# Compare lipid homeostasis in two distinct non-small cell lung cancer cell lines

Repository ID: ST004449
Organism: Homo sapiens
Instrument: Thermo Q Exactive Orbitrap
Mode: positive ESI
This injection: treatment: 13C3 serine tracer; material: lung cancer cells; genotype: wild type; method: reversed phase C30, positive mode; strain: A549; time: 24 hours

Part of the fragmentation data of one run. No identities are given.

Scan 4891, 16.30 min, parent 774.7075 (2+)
top (> 50 %):
74.0964 / 384.3258 / 412.3567
high (20–50 %):
105.0699 / 184.0734 / 401.3521 / 429.3821
mid (5–20 %):
54.4929 / 91.9978 / 117.0697 / 117.2328 / 124.3727 / 131.0854 / 217.5807 / 236.8693 / 285.1712 / 342.6681 / 693.6226

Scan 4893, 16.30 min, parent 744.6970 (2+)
top (> 50 %):
105.0699 / 384.3260 / 386.3409
high (20–50 %):
382.3094 / 401.3514
mid (5–20 %):
60.0808 / 117.0693 / 122.0965 / 131.0855 / 355.2979 / 358.3104 / 367.2994 / 399.3362 / 400.3176 / 403.3662 / 590.7968 / 663.5817 / 667.6094

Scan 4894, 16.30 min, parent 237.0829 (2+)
top (> 50 %):
116.9679
high (20–50 %):
195.0358
mid (5–20 %):
134.9784
low (≤ 5 %):
152.9892

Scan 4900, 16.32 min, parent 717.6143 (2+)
top (> 50 %):
105.0698 / 384.3256
high (20–50 %):
117.0697 / 131.0854 / 358.3107 / 359.3128 / 385.3287 / 386.3397 / 387.3438 / 401.3531 / 402.3540
mid (5–20 %):
60.0809 / 122.0962 / 355.2991 / 372.3256 / 376.3413 / 382.3109 / 417.3466

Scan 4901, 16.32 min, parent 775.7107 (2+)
top (> 50 %):
74.0962 / 111.0916 / 384.3247
high (20–50 %):
105.0698 / 117.0695 / 184.0737 / 385.3277 / 413.3578 / 430.3857
mid (5–20 %):
65.0842 / 103.1028 / 122.5453 / 145.1014 / 215.2334 / 239.7429 / 355.2977 / 694.6298 / 696.0648

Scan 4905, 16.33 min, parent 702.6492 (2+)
top (> 50 %):
105.0698 / 358.3099 / 384.3257
high (20–50 %):
375.3358 / 385.3287 / 401.3522 / 402.3555
mid (5–20 %):
117.0697 / 122.0964 / 131.0855 / 145.1011 / 355.2984 / 356.3018 / 367.2993 / 639.5815
low (≤ 5 %):
666.5959

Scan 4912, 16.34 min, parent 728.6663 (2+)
top (> 50 %):
384.3255
high (20–50 %):
105.0698 / 401.3520
mid (5–20 %):
117.0697 / 131.0854 / 145.1010 / 355.2992 / 665.5978
low (≤ 5 %):
367.3005

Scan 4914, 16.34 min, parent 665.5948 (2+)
top (> 50 %):
100.1120 / 381.3835 / 383.3989 / 647.6443
high (20–50 %):
117.1385 / 364.3565 / 366.3723
mid (5–20 %):
384.3262

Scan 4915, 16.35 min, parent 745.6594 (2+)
top (> 50 %):
384.3252 / 401.3527
high (20–50 %):
105.0696 / 385.3282 / 386.3413 / 387.3456
mid (5–20 %):
60.0807 / 72.0807 / 89.1073 / 117.0697 / 131.0850 / 311.1093 / 355.2987 / 383.3145 / 400.3217 / 402.3536 / 664.5863 / 665.5986

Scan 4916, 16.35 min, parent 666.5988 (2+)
top (> 50 %):
100.1119 / 382.3867 / 383.3984 / 384.4026 / 648.6470
high (20–50 %):
117.1385 / 381.3828
mid (5–20 %):
83.0853 / 101.1152 / 364.3563 / 365.3591 / 366.3723 / 367.3751 / 384.3253
low (≤ 5 %):
105.0698 / 385.3273 / 389.7025 / 647.7606

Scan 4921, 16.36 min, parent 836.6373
top (> 50 %):
184.0732
mid (5–20 %):
86.0963
low (≤ 5 %):
91.9983

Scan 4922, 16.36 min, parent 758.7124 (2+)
top (> 50 %):
74.0964
high (20–50 %):
105.0699 / 384.3243 / 414.3730
mid (5–20 %):
58.0654 / 77.2701 / 95.0853 / 99.4582 / 119.6201 / 121.0273 / 127.1987 / 131.0853 / 274.2746 / 343.2098 / 346.4151 / 386.3410 / 431.3983 / 482.4452

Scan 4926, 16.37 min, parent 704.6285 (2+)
top (> 50 %):
105.0697 / 184.0732 / 359.3131 / 360.3170 / 385.3297 / 386.3319
high (20–50 %):
106.0731 / 131.0858 / 358.3098 / 376.3394 / 384.3258 / 402.3550 / 403.3571 / 704.6366
mid (5–20 %):
117.0699 / 356.3023 / 377.3421 / 641.5845

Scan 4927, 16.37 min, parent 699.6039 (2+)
top (> 50 %):
105.0697 / 384.3261
high (20–50 %):
91.9985 / 122.0961 / 382.3090 / 399.3351 / 401.3526
mid (5–20 %):
87.6719 / 117.0704 / 131.0860 / 143.2337 / 181.6795 / 299.3771 / 400.8738 / 424.9978 / 511.7133 / 570.7975 / 663.5798

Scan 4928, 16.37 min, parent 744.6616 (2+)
top (> 50 %):
105.0698 / 384.3261 / 386.3412 / 401.3518
high (20–50 %):
403.3667
mid (5–20 %):
60.0810 / 91.9979 / 95.0854 / 117.0694 / 122.0967 / 131.0853 / 355.3007 / 382.3083 / 399.3350 / 400.6355 / 427.2386 / 663.5802 / 667.6145

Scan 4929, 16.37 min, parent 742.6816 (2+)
top (> 50 %):
384.3253
high (20–50 %):
105.0697 / 401.3512
mid (5–20 %):
51.7821 / 60.0809 / 71.1803 / 77.4046 / 77.4827 / 107.7014 / 107.7090 / 128.4738 / 215.2574 / 215.4586 / 386.3388 / 423.7767 / 620.4403

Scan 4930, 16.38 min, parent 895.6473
top (> 50 %):
195.0358
high (20–50 %):
116.9676
mid (5–20 %):
468.7534 / 713.1783
low (≤ 5 %):
90.9356 / 159.1680

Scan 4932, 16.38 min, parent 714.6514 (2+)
top (> 50 %):
384.3260
high (20–50 %):
105.0698 / 386.3385 / 401.3517
mid (5–20 %):
58.0652 / 61.3733 / 67.0640 / 78.1441 / 117.0699 / 131.0852 / 145.1008 / 171.1156 / 174.4187 / 248.3732 / 314.2495 / 355.2995 / 358.3099 / 633.3953

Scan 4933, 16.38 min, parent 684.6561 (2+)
top (> 50 %):
384.3255 / 385.3290
high (20–50 %):
105.0698 / 117.0697 / 131.0854 / 401.3523 / 402.3560
mid (5–20 %):
95.0854 / 100.1118 / 106.0732 / 132.0893 / 145.1010 / 355.3001 / 356.3025 / 368.3042 / 382.3851 / 383.3899 / 648.6370

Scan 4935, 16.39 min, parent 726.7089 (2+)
top (> 50 %):
381.3832
high (20–50 %):
100.1120 / 364.3567 / 645.6269
mid (5–20 %):
384.3262
low (≤ 5 %):
148.2468 / 185.2137 / 358.2831 / 367.4787 / 383.3992

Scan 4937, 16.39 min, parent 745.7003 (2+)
top (> 50 %):
105.0698 / 384.3257 / 401.3543
high (20–50 %):
131.0852 / 385.3301 / 386.3411 / 387.3449 / 665.5938
mid (5–20 %):
72.0807 / 89.1070 / 117.0697 / 122.0964 / 169.6893 / 215.1798 / 355.2990 / 383.3144 / 404.3705 / 484.5604

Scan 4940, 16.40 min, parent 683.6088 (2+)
top (> 50 %):
384.3254
high (20–50 %):
105.0697 / 131.0855 / 382.3865 / 401.3525 / 647.6360
mid (5–20 %):
100.1119 / 101.1150 / 117.0698 / 145.1010 / 355.2985 / 365.3603 / 367.2975 / 381.3834 / 383.3896
low (≤ 5 %):
187.1477

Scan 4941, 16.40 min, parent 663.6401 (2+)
top (> 50 %):
381.3835
high (20–50 %):
100.1120 / 364.3562 / 645.6282
mid (5–20 %):
117.1385

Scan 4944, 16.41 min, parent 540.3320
top (> 50 %):
55.9052 / 57.0324 / 95.0382 / 100.9918 / 137.0810 / 285.2386 / 353.8927

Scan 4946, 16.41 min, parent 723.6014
top (> 50 %):
723.5999
low (≤ 5 %):
88.9351 / 91.9912 / 235.8664 / 440.2776 / 506.2480 / 670.5661

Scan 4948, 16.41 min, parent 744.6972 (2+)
top (> 50 %):
105.0698 / 384.3256 / 386.3415
high (20–50 %):
401.3522 / 403.3664
mid (5–20 %):
60.0808 / 91.9909 / 117.0696 / 122.0962 / 131.0850 / 145.1009 / 355.2996 / 382.3113 / 399.3356 / 417.3455 / 657.7718 / 663.5819 / 667.6121

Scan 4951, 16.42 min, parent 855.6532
top (> 50 %):
271.3122
mid (5–20 %):
259.3123 / 289.3226 / 513.5356

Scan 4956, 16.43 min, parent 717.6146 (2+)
top (> 50 %):
105.0699 / 384.3257
high (20–50 %):
122.0961 / 131.0855 / 358.3097 / 359.3134 / 372.3246 / 385.3287 / 386.3417 / 387.3450 / 401.3535 / 402.3581 / 417.3484
mid (5–20 %):
117.0697 / 373.3288 / 382.3094 / 399.3370 / 400.3177

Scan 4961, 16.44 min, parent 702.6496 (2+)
top (> 50 %):
105.0698 / 358.3099 / 384.3254 / 385.3288
high (20–50 %):
131.0854 / 375.3362 / 401.3520 / 402.3556
mid (5–20 %):
117.0697 / 122.0963 / 145.1010 / 159.1167 / 355.2983 / 356.3017 / 368.3031 / 639.5813 / 666.5955
low (≤ 5 %):
367.2985

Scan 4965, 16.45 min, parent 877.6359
top (> 50 %):
195.0359 / 877.6294
high (20–50 %):
116.9677
mid (5–20 %):
68.0192 / 88.9610 / 163.9999 / 697.2966 / 727.2437 / 738.5724

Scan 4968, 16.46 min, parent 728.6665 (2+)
top (> 50 %):
384.3255
high (20–50 %):
105.0698 / 401.3520
mid (5–20 %):
117.0699 / 131.0854 / 355.2992 / 367.2985 / 665.5981
low (≤ 5 %):
145.1012

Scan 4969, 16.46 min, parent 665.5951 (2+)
top (> 50 %):
100.1119 / 381.3833 / 383.3987 / 647.6434
high (20–50 %):
117.1384 / 364.3564 / 366.3717
mid (5–20 %):
382.3866 / 384.3255
low (≤ 5 %):
83.0853 / 105.0698 / 117.0695

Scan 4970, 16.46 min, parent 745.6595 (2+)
top (> 50 %):
384.3266
high (20–50 %):
105.0699 / 385.3286 / 386.3411 / 387.3430 / 401.3539
mid (5–20 %):
60.0809 / 91.9983 / 105.2976 / 106.0729 / 117.0698 / 131.0853 / 145.1006 / 242.8194 / 355.2985 / 400.3266 / 402.3544 / 404.3706

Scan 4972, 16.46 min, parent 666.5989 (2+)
top (> 50 %):
100.1120 / 381.3828 / 382.3865 / 384.4019 / 648.6474
high (20–50 %):
117.1384 / 383.3990
mid (5–20 %):
101.1152 / 364.3568 / 365.3596 / 366.3712 / 367.3759 / 385.3290
low (≤ 5 %):
83.0855 / 105.0696 / 118.1419 / 384.3258

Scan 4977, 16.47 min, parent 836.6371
top (> 50 %):
184.0732
mid (5–20 %):
86.0962
low (≤ 5 %):
91.9906

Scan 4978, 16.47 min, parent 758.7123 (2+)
top (> 50 %):
74.0963 / 384.3238
high (20–50 %):
105.0697 / 401.3514 / 414.3725
mid (5–20 %):
56.2678 / 67.0546 / 67.3914 / 83.1843 / 95.3723 / 123.5023 / 126.3571 / 151.8328 / 386.3419 / 431.3991 / 500.0196 / 697.8755 / 734.7369

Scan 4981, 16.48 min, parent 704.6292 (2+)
top (> 50 %):
105.0698 / 184.0732 / 358.3090 / 359.3135 / 360.3157 / 385.3292 / 386.3323
high (20–50 %):
106.0731 / 376.3392 / 377.3422 / 384.3246 / 401.3514 / 402.3549 / 403.3593 / 704.6343
mid (5–20 %):
131.0853 / 387.3340 / 641.5833

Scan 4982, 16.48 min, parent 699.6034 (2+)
top (> 50 %):
105.0702 / 384.3268
high (20–50 %):
91.9915 / 117.0698 / 382.3087 / 399.3356 / 401.3522
mid (5–20 %):
131.0852 / 132.9777 / 317.6275 / 335.9548 / 397.5004 / 400.3161 / 400.3622 / 417.3492 / 472.4867 / 474.1468 / 548.1587

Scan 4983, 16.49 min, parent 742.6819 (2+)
top (> 50 %):
384.3257
high (20–50 %):
105.0699 / 401.3511
mid (5–20 %):
58.0655 / 60.0809 / 62.4359 / 66.5027 / 70.8957 / 72.1605 / 96.9676 / 117.0698 / 119.3459 / 131.0858 / 162.7388 / 355.2975 / 381.3878 / 386.3418 / 606.7891

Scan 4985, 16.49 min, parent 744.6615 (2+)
top (> 50 %):
105.0698 / 384.3260 / 386.3409 / 401.3523
high (20–50 %):
403.3681
mid (5–20 %):
60.0810 / 117.0704 / 122.0965 / 131.0853 / 145.1009 / 355.2979 / 382.3093 / 399.3372 / 400.3206 / 417.3465 / 663.5782 / 667.6089 / 681.5880

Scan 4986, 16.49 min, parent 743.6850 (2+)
top (> 50 %):
59.0605 / 105.0697 / 384.3257 / 385.3275 / 401.3542
high (20–50 %):
58.0653 / 68.0907 / 77.4737 / 88.3210 / 91.8560 / 117.5598 / 118.2190 / 131.0855 / 253.9131 / 269.3278 / 309.9883 / 402.3557 / 725.4663

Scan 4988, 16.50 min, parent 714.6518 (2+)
top (> 50 %):
384.3251
high (20–50 %):
105.0696 / 386.3396 / 401.3504
mid (5–20 %):
58.0652 / 117.0698 / 131.0856 / 145.1010 / 159.1160 / 311.2023 / 335.5565 / 355.2976 / 358.3098 / 367.2989 / 384.3723 / 630.7996 / 691.8629 / 696.7795

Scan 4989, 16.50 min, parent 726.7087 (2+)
top (> 50 %):
381.3828
high (20–50 %):
100.1119 / 645.6263
mid (5–20 %):
91.9976 / 117.1382 / 364.3553
low (≤ 5 %):
182.8642 / 485.9863

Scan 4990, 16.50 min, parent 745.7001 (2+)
top (> 50 %):
384.3258 / 401.3540
high (20–50 %):
105.0698 / 385.3284 / 386.3392 / 387.3455 / 402.3555
mid (5–20 %):
91.9981 / 117.0700 / 122.0961 / 131.0856 / 248.5292 / 355.2971 / 403.3651 / 404.3682 / 654.2606 / 664.5864 / 665.5981

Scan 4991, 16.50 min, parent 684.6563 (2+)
top (> 50 %):
384.3257 / 385.3291
high (20–50 %):
105.0698 / 117.0699 / 131.0855 / 401.3528 / 402.3550
mid (5–20 %):
100.1119 / 106.0732 / 118.0731 / 132.0888 / 143.0853 / 145.1011 / 355.2987 / 356.3017 / 382.3867 / 383.3878 / 648.6370

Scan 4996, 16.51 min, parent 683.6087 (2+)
top (> 50 %):
384.3255
high (20–50 %):
105.0698 / 382.3864 / 401.3519 / 647.6359
mid (5–20 %):
100.1119 / 117.0698 / 131.0855 / 145.1010 / 355.2993 / 367.2974 / 381.3837 / 383.3898
low (≤ 5 %):
101.1153 / 365.3596

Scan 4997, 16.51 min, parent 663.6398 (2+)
top (> 50 %):
381.3833
high (20–50 %):
100.1119 / 364.3571 / 645.6283
mid (5–20 %):
117.1382

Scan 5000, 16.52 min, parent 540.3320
top (> 50 %):
59.0216 / 64.0050 / 108.1329 / 173.1089 / 203.9666

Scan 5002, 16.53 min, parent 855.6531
top (> 50 %):
271.3120
mid (5–20 %):
259.3131 / 289.3226 / 513.5341
low (≤ 5 %):
495.5256

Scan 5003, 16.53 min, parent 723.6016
top (> 50 %):
723.5999
low (≤ 5 %):
52.0545 / 59.0490 / 88.9498 / 137.9940 / 184.0734 / 196.0655 / 291.1755 / 470.9311 / 483.5863 / 677.9276

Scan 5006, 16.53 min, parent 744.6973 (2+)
top (> 50 %):
105.0699 / 384.3261 / 386.3416
high (20–50 %):
401.3528 / 403.3690
mid (5–20 %):
60.0809 / 95.0854 / 117.0695 / 122.0965 / 131.0854 / 143.0859 / 355.2990 / 382.3114 / 385.3260 / 399.3361 / 417.3455 / 663.5799 / 667.6042

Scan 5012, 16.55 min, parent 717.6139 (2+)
top (> 50 %):
105.0699 / 384.3256
high (20–50 %):
122.0964 / 184.0728 / 372.3260 / 385.3281 / 386.3416 / 387.3446 / 401.3506
mid (5–20 %):
117.0694 / 131.0854 / 145.1009 / 358.3088 / 359.3120 / 382.3098 / 402.3538 / 404.3692 / 417.3481

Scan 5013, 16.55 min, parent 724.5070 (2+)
top (> 50 %):
149.0957 / 455.1971 / 567.3199 / 623.3829
high (20–50 %):
57.0700 / 91.9910 / 363.1740 / 399.1346 / 511.2600
mid (5–20 %):
59.0493 / 78.0031 / 88.9874 / 101.6736 / 135.0806 / 184.6657 / 383.3967 / 383.7328 / 403.2008

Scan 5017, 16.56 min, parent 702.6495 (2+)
top (> 50 %):
105.0698 / 358.3099 / 384.3256 / 385.3290
high (20–50 %):
117.0698 / 131.0854 / 375.3360 / 401.3520 / 402.3553
mid (5–20 %):
106.0731 / 122.0963 / 132.0892 / 145.1012 / 355.2994 / 356.3034 / 367.2979 / 639.5804 / 666.5980

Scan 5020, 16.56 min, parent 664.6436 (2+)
top (> 50 %):
100.1119 / 381.3831 / 382.3869 / 646.6323
high (20–50 %):
365.3592
mid (5–20 %):
101.1153 / 117.1386 / 364.3573
low (≤ 5 %):
59.0494

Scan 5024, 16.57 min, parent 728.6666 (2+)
top (> 50 %):
384.3255
high (20–50 %):
105.0698 / 401.3523
mid (5–20 %):
117.0697 / 131.0853 / 145.1011 / 355.2992 / 665.5955
low (≤ 5 %):
367.3006

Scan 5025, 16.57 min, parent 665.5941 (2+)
top (> 50 %):
100.1120 / 381.3834 / 383.3989 / 647.6439
high (20–50 %):
117.1385 / 364.3567 / 366.3727
mid (5–20 %):
83.0857 / 384.3247

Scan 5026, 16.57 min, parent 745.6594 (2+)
top (> 50 %):
384.3263 / 401.3520
high (20–50 %):
105.0698 / 385.3267 / 386.3417 / 387.3444 / 402.3551
mid (5–20 %):
60.0809 / 117.0695 / 122.0961 / 131.0856 / 228.6493 / 355.2968 / 403.3674 / 404.3652 / 665.5942 / 762.1188 / 765.3341

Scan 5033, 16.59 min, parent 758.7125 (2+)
top (> 50 %):
74.0963
high (20–50 %):
105.0697 / 384.3253 / 414.3736
mid (5–20 %):
55.2859 / 58.0653 / 62.7790 / 80.1967 / 87.1640 / 144.0719 / 146.6624 / 305.6169 / 308.1687 / 355.9260 / 379.7138 / 386.3378 / 401.3517 / 431.3951

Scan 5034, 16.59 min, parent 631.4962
top (> 50 %):
474.3131 / 530.3747
high (20–50 %):
418.2497 / 586.4380
mid (5–20 %):
362.1867
